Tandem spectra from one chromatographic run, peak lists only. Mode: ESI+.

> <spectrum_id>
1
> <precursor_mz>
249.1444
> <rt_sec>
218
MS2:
93.0683 799
125.1266 493
135.1181 599
160.0822 706
168.0771 746
181.0308 613
189.1655 999
191.1089 599
197.1440 786
215.1291 586
218.1045 626
224.0483 599
229.1052 852
230.1203 852
231.1951 746
232.1755 599
233.1640 759
241.0704 732
//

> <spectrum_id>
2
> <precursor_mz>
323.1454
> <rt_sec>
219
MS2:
85.0671 690
93.0645 618
97.0999 999
161.0545 659
170.1504 649
171.0722 618
210.1087 659
225.1417 680
228.1223 690
241.1494 711
253.1618 762
259.0724 659
267.1738 669
271.1003 628
277.0852 968
278.0923 669
295.1650 669
321.1795 711
//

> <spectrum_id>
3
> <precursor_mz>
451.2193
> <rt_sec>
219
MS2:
89.0684 652
114.0579 500
125.0943 492
140.0894 550
156.0684 550
164.1139 470
217.1006 478
241.2001 478
247.1264 594
249.1420 984
296.1631 507
323.1837 500
343.0900 485
349.0915 470
411.1876 688
415.2664 478
449.2147 999
449.2586 818
//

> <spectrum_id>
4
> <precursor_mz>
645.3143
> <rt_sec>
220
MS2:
151.0418 41
205.0569 52
222.9639 35
223.0585 67
241.0727 306
259.0824 271
269.1170 47
277.0960 237
278.1002 36
296.1362 36
333.1700 39
443.1929 999
443.2633 71
444.1964 195
445.2021 64
484.2633 36
643.3307 43
645.3104 45
//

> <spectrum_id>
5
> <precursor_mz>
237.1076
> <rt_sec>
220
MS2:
93.0761 192
109.0966 144
153.0904 160
163.1072 131
173.0829 168
177.0519 131
185.0436 160
188.0737 200
195.1064 131
201.0487 136
211.0119 160
214.2410 144
215.1352 152
216.1072 224
221.0062 155
221.1185 144
221.1510 142
237.1103 999
//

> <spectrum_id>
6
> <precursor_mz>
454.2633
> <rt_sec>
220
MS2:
99.0411 262
133.0810 266
149.0978 254
155.0752 340
156.0711 441
173.0796 591
217.1058 363
237.1144 314
261.1331 730
265.1343 262
305.1542 326
320.0897 258
386.8469 318
437.2353 584
438.2305 385
452.2443 393
452.2694 299
454.2649 999
//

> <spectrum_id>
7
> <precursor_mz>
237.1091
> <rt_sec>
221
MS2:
89.0580 301
94.0780 193
107.0939 224
113.0603 309
125.0956 247
129.0710 239
133.0764 174
135.0397 212
155.0668 212
163.0386 185
163.0716 181
165.0704 201
183.1125 224
203.1257 181
213.1019 204
219.1070 181
226.0735 259
237.1115 999
//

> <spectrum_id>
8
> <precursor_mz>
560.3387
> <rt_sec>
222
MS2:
80.0519 276
87.0504 337
89.0614 550
95.0658 234
133.0851 999
177.1107 762
178.1206 249
181.0604 243
199.1223 246
221.1390 501
243.1509 307
265.1688 240
307.1779 325
338.1083 307
389.1606 264
452.2465 243
516.0733 243
543.3148 255
//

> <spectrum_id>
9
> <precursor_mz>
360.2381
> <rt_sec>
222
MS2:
89.0679 747
91.0524 654
133.0841 644
171.1113 709
207.0943 682
212.0961 700
213.0961 784
227.1089 663
227.1328 654
246.1092 709
249.1851 803
254.2019 672
279.2055 682
301.1826 822
324.2125 999
326.2488 747
342.2267 738
358.2891 747
//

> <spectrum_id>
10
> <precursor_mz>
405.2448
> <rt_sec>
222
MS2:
89.0558 626
102.0710 423
109.0529 456
118.0487 642
118.0669 406
123.0776 412
155.1065 999
164.1005 456
175.0841 373
217.0784 368
234.1062 390
239.1301 401
244.1422 406
247.0832 423
309.1452 368
378.2039 384
403.2213 373
403.2668 417
//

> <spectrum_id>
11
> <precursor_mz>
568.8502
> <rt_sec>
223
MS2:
127.0777 496
133.0836 689
155.1000 593
166.0884 593
177.1136 958
184.0738 999
239.1976 523
272.1259 496
294.1892 503
320.9684 503
337.0744 599
383.1488 551
400.1951 772
419.1320 538
566.2859 579
566.5556 627
567.2589 531
567.3360 682
//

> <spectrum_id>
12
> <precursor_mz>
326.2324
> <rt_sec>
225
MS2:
85.0646 729
99.0864 563
125.0866 531
131.0508 888
136.1181 611
173.1036 500
175.1601 571
217.1251 738
234.9857 571
243.1397 523
249.1715 523
251.1998 785
274.7126 507
307.1757 738
308.2205 507
324.1923 999
324.6899 579
326.2369 753
//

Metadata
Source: Homo sapiens
Instrument: maXis
Study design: Forensic study of skin chemistry from swabs of volunteers' hands (fingers and palm) and of their personal objects such as phones, keys and wallets. Samples come from many healthy volunteers, analysed by LC-MS/MS.
Run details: extract: ethanol-water (1:1); method: C18 reverse phase, ESI positive, maXis Impact HD; clinical group: healthy; material: skin swab, thumb
Data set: Forensic study, swabs of hands and objects, 80 volunteers.
